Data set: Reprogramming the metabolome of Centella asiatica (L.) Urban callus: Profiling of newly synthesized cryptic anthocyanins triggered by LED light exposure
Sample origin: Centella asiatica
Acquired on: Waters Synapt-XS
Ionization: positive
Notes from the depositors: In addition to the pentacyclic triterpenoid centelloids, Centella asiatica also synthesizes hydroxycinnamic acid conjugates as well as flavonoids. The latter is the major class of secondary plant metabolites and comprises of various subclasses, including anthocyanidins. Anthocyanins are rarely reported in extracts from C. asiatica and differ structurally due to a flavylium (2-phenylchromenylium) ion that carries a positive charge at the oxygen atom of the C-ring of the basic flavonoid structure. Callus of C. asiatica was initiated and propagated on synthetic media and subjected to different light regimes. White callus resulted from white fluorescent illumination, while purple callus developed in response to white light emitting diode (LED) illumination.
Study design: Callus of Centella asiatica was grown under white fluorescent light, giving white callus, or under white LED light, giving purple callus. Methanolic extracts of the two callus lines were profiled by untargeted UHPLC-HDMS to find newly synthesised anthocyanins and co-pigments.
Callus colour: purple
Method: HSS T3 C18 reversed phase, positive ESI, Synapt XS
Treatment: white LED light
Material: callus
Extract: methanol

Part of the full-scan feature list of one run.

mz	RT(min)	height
354.324	9.51	2.4e2
454.274	9.52	2.4e2
560.233	9.52	6.7e2
365.215	9.52	5.2e2
171.164	9.52	2.7e2
531.197	9.53	5.2e2
387.144	9.53	5.0e2
733.247	9.53	2.1e2
429.213	9.53	5.8e2
351.119	9.53	2.7e2
224.152	9.53	4.2e2
247.189	9.54	4.6e2
457.201	9.54	2.6e2
280.122	9.55	3.1e2
339.120	9.56	2.1e2
454.267	9.56	2.6e2
675.375	9.56	2.1e2
401.221	9.56	4.3e2
181.066	9.56	4.2e2
625.180	9.56	2.9e2
423.132	9.57	5.1e2
1205.396	9.57	3.2e2
1205.368	9.57	3.0e2
575.301	9.57	2.2e2
501.200	9.57	2.1e2
441.144	9.57	5.7e2
395.227	9.57	4.2e2
1205.350	9.57	3.5e2
437.263	9.58	6.2e2
585.172	9.58	2.2e2
327.185	9.58	2.1e2
439.267	9.58	2.4e2
200.003	9.58	2.2e2
608.437	9.58	2.0e2
625.167	9.59	3.2e2
608.449	9.59	2.1e2
293.239	9.59	5.5e2
247.190	9.59	5.2e2
224.149	9.59	3.6e2
541.307	9.59	2.5e2
295.124	9.60	4.0e2
464.162	9.60	2.7e2
480.290	9.60	2.0e2
617.342	9.60	2.2e2
486.150	9.60	2.0e2
464.170	9.61	3.3e2
383.206	9.61	3.9e2
249.084	9.61	3.9e2
541.317	9.61	3.3e2
480.281	9.62	2.4e2
290.114	9.62	2.0e2
415.202	9.62	2.0e2
457.190	9.62	5.2e2
519.197	9.62	3.6e2
321.110	9.62	2.1e2
311.247	9.62	2.0e2
187.145	9.63	2.9e2
213.179	9.65	2.4e2
415.196	9.65	4.0e2
363.200	9.65	2.4e2
301.181	9.65	3.9e2
224.147	9.65	2.8e2
511.273	9.65	2.4e2
617.324	9.65	2.4e2
293.235	9.66	3.2e2
729.296	9.66	3.1e2
273.191	9.66	2.3e2
649.298	9.67	2.2e2
431.274	9.68	3.1e2
431.263	9.68	2.8e2
351.122	9.68	2.8e2
431.253	9.68	2.7e2
591.260	9.68	2.2e2
363.196	9.69	2.2e2
345.185	9.70	3.7e2
452.286	9.70	2.8e2
398.240	9.71	3.6e2
457.193	9.71	2.9e2
280.124	9.71	2.8e2
351.116	9.71	2.4e2
452.292	9.71	2.2e2
279.179	9.71	2.1e2
401.218	9.72	3.9e2
549.211	9.72	2.9e2
490.196	9.72	2.4e2
489.181	9.72	2.3e2
354.322	9.72	2.5e2
194.137	9.72	2.1e2
437.273	9.73	2.2e2
459.232	9.73	2.2e2
490.205	9.73	3.9e2
291.094	9.73	2.1e2
251.210	9.74	5.7e2
200.007	9.74	3.6e2
459.219	9.74	2.4e2
565.178	9.75	2.5e2
565.165	9.75	2.0e2
280.120	9.76	3.0e2
489.243	9.77	2.5e2
403.194	9.78	6.6e2
363.199	9.78	2.2e2
435.181	9.78	2.1e2
403.199	9.78	5.2e2
174.142	9.78	2.7e2
345.184	9.78	2.2e2
200.011	9.78	2.1e2
231.071	9.78	2.1e2
251.207	9.79	3.4e2
426.277	9.79	3.2e2
597.367	9.79	2.2e2
489.232	9.79	2.0e2
280.126	9.79	2.8e2
247.187	9.79	5.2e2
426.268	9.80	3.4e2
387.142	9.80	4.3e2
342.137	9.80	3.2e2
431.230	9.80	3.4e2
409.246	9.80	2.5e2
285.208	9.81	2.7e2
503.259	9.82	2.4e2
452.291	9.82	4.6e2
224.150	9.83	3.3e2
503.252	9.83	2.4e2
194.137	9.83	2.1e2
513.189	9.83	2.0e2
436.261	9.84	4.4e2
293.237	9.84	2.6e2
503.271	9.84	2.5e2
429.213	9.84	5.8e2
441.213	9.84	5.1e2
436.252	9.84	3.9e2
359.145	9.84	3.4e2
293.242	9.84	2.4e2
559.322	9.85	3.5e2
387.202	9.85	2.0e2
365.213	9.85	5.0e2
503.236	9.85	2.4e2
295.127	9.87	6.7e2
457.201	9.87	3.2e2
280.122	9.87	2.9e2
313.135	9.87	2.7e2
171.165	9.88	3.1e2
295.131	9.88	4.6e2
441.220	9.89	3.3e2
224.147	9.90	2.9e2
442.307	9.91	3.3e2
441.214	9.91	2.8e2
443.231	9.91	5.6e2
438.271	9.91	4.6e2
200.007	9.91	2.4e2
447.263	9.91	5.4e2
501.240	9.91	4.3e2
442.303	9.91	3.1e2
496.290	9.91	3.0e2
487.307	9.91	2.4e2
487.284	9.91	2.1e2
371.200	9.92	2.3e2
194.134	9.92	2.1e2
438.277	9.93	3.3e2
389.216	9.93	4.2e2
293.237	9.93	2.4e2
354.328	9.93	2.2e2
445.210	9.93	2.2e2
353.190	9.93	2.0e2
395.134	9.94	4.2e2
615.316	9.95	2.1e2
224.147	9.96	2.5e2
457.210	9.96	2.3e2
285.232	9.98	5.2e2
354.320	9.98	2.7e2
285.228	9.98	3.3e2
187.145	9.98	2.9e2
200.009	9.98	2.0e2
417.222	9.99	2.0e2
343.152	10.00	5.0e2
439.333	10.00	2.6e2
200.006	10.01	2.2e2
390.188	10.01	2.0e2
487.205	10.01	3.0e2
514.191	10.01	6.9e2
533.239	10.01	5.7e2
389.164	10.01	4.0e2
344.203	10.01	3.7e2
559.337	10.01	2.3e2
353.136	10.01	2.1e2
445.221	10.02	2.3e2
533.248	10.02	4.6e2
224.151	10.02	3.3e2
354.316	10.02	3.3e2
353.130	10.02	2.4e2
439.324	10.02	2.1e2
343.202	10.02	2.1e2
293.239	10.03	2.4e2
442.224	10.03	2.2e2
349.163	10.04	2.4e2
267.220	10.04	2.3e2
303.241	10.04	3.7e2
421.149	10.04	2.1e2
187.145	10.04	2.4e2
177.069	10.05	4.0e2
329.184	10.05	3.0e2
194.136	10.05	2.1e2
339.139	10.05	4.4e2
195.086	10.05	3.1e2
555.195	10.05	2.6e2
488.304	10.05	2.3e2
387.146	10.06	3.4e2
354.314	10.09	2.9e2
441.224	10.09	2.7e2
295.123	10.09	2.2e2
557.316	10.09	4.0e2
224.146	10.09	2.8e2
457.202	10.09	2.2e2
573.293	10.10	2.2e2
174.145	10.10	2.0e2
415.197	10.10	6.1e2
280.124	10.10	3.6e2
465.319	10.11	3.7e2
551.319	10.11	2.6e2
194.137	10.11	2.2e2
285.232	10.11	2.1e2
410.246	10.12	3.3e2
224.150	10.12	3.0e2
441.213	10.12	2.4e2
481.161	10.13	2.7e2
200.006	10.13	2.4e2
489.248	10.13	3.0e2
443.229	10.14	2.2e2
224.152	10.16	2.9e2
187.143	10.16	2.9e2
424.262	10.16	2.5e2
622.276	10.16	2.1e2
465.313	10.17	4.4e2
357.124	10.17	2.8e2
339.153	10.17	2.8e2
574.301	10.17	3.4e2
285.233	10.17	2.0e2
457.247	10.18	3.0e2
487.286	10.18	2.4e2
575.319	10.18	2.5e2
457.257	10.18	2.2e2
171.169	10.19	2.9e2
436.259	10.19	6.7e2
174.144	10.20	2.5e2
457.235	10.20	2.1e2
442.218	10.20	2.1e2
401.222	10.20	2.3e2
379.234	10.20	4.2e2
424.257	10.22	3.0e2
171.166	10.22	2.5e2
553.367	10.22	2.0e2
548.417	10.23	2.6e2
1255.375	10.23	2.4e2
163.054	10.24	5.4e2
437.152	10.24	2.6e2
441.139	10.24	2.0e2
361.158	10.24	5.3e2
1233.439	10.24	4.4e2
635.231	10.24	4.3e2
467.327	10.24	2.8e2
441.151	10.24	2.6e2
437.143	10.24	2.5e2
599.185	10.24	2.4e2
1233.393	10.24	3.4e2
552.322	10.24	3.3e2
635.249	10.24	3.2e2
1256.389	10.24	2.3e2
599.208	10.24	2.1e2
1233.417	10.25	4.3e2
423.134	10.25	4.2e2
1233.375	10.25	3.7e2
285.235	10.25	2.8e2
280.123	10.25	2.5e2
465.304	10.25	2.3e2
467.347	10.25	2.1e2
639.192	10.25	6.7e2
224.150	10.25	3.1e2
640.187	10.25	2.5e2
489.313	10.25	2.3e2
1255.426	10.25	2.0e2
574.309	10.25	2.9e2
1255.400	10.25	2.8e2
640.204	10.25	2.7e2
552.341	10.26	4.0e2
325.133	10.26	3.2e2
487.297	10.26	2.4e2
478.183	10.26	2.2e2
287.246	10.26	2.6e2
489.306	10.27	2.3e2
368.223	10.27	3.4e2
249.135	10.27	3.1e2
313.135	10.27	2.0e2
398.204	10.27	3.6e2
436.259	10.27	3.5e2
599.319	10.27	2.4e2
321.109	10.27	2.3e2
505.219	10.28	5.3e2
441.213	10.28	5.1e2
311.249	10.28	2.5e2
195.082	10.28	2.9e2
505.228	10.28	4.5e2
325.135	10.28	4.5e2
354.316	10.28	3.2e2
229.166	10.28	2.2e2
295.123	10.30	3.3e2
200.007	10.30	2.7e2
543.198	10.31	5.5e2
343.201	10.31	4.3e2
455.271	10.32	6.0e2
527.226	10.32	6.3e2
475.174	10.32	3.6e2
522.268	10.33	3.8e2
290.116	10.33	5.0e2
467.326	10.33	2.6e2
489.308	10.33	2.4e2
614.210	10.33	2.2e2
333.185	10.34	6.8e2
555.201	10.34	4.5e2
608.258	10.34	4.0e2
325.138	10.34	3.5e2
479.149	10.34	3.4e2
236.108	10.34	2.8e2
497.152	10.34	2.8e2
249.084	10.34	4.8e2
591.224	10.34	3.8e2
613.209	10.35	6.6e2
573.216	10.35	5.2e2
443.231	10.35	3.7e2
389.160	10.35	3.2e2
573.305	10.36	5.7e2
562.164	10.36	3.2e2
567.118	10.36	2.9e2
564.159	10.36	2.3e2
313.137	10.37	2.8e2
224.153	10.37	2.4e2
361.195	10.37	2.2e2
405.122	10.37	5.6e2
321.104	10.37	4.0e2
280.123	10.37	3.1e2
295.124	10.37	2.4e2
531.192	10.38	2.4e2
597.404	10.39	2.8e2
592.442	10.39	2.8e2
391.234	10.39	2.2e2
224.149	10.40	3.3e2
569.235	10.41	2.5e2
207.145	10.41	2.0e2
569.220	10.41	2.3e2
479.203	10.41	2.1e2
547.237	10.41	5.8e2
501.187	10.41	3.6e2
325.140	10.42	2.3e2
194.136	10.42	2.3e2
551.328	10.43	2.9e2
200.006	10.43	2.7e2
573.320	10.43	2.2e2
575.318	10.44	5.2e2
325.136	10.44	3.0e2
553.338	10.44	6.1e2
573.295	10.44	2.5e2
174.142	10.44	2.4e2
224.152	10.46	3.1e2
229.163	10.46	2.1e2
207.145	10.47	3.0e2
207.141	10.48	3.1e2
452.145	10.49	4.4e2
432.170	10.49	3.3e2
396.173	10.49	6.8e2
502.234	10.49	2.8e2
727.208	10.49	2.8e2
843.371	10.49	2.8e2
745.243	10.50	5.2e2
255.126	10.50	5.1e2
213.058	10.50	5.0e2
273.087	10.50	3.3e2
227.130	10.50	2.9e2
727.234	10.50	2.9e2
844.327	10.50	2.6e2
638.243	10.50	2.2e2
433.219	10.50	2.1e2
413.184	10.50	4.8e2
213.060	10.50	4.5e2
458.247	10.50	3.0e2
291.147	10.50	2.8e2
502.181	10.50	2.3e2
844.853	10.50	2.1e2
410.247	10.50	2.1e2
547.231	10.51	6.4e2
539.194	10.51	4.0e2
267.099	10.51	3.7e2
678.288	10.51	3.6e2
432.154	10.51	2.8e2
295.117	10.51	2.0e2
501.184	10.51	3.4e2
246.585	10.51	3.0e2
293.105	10.51	2.5e2
232.127	10.51	2.3e2
388.223	10.51	6.5e2
531.297	10.51	2.2e2
453.146	10.51	2.2e2
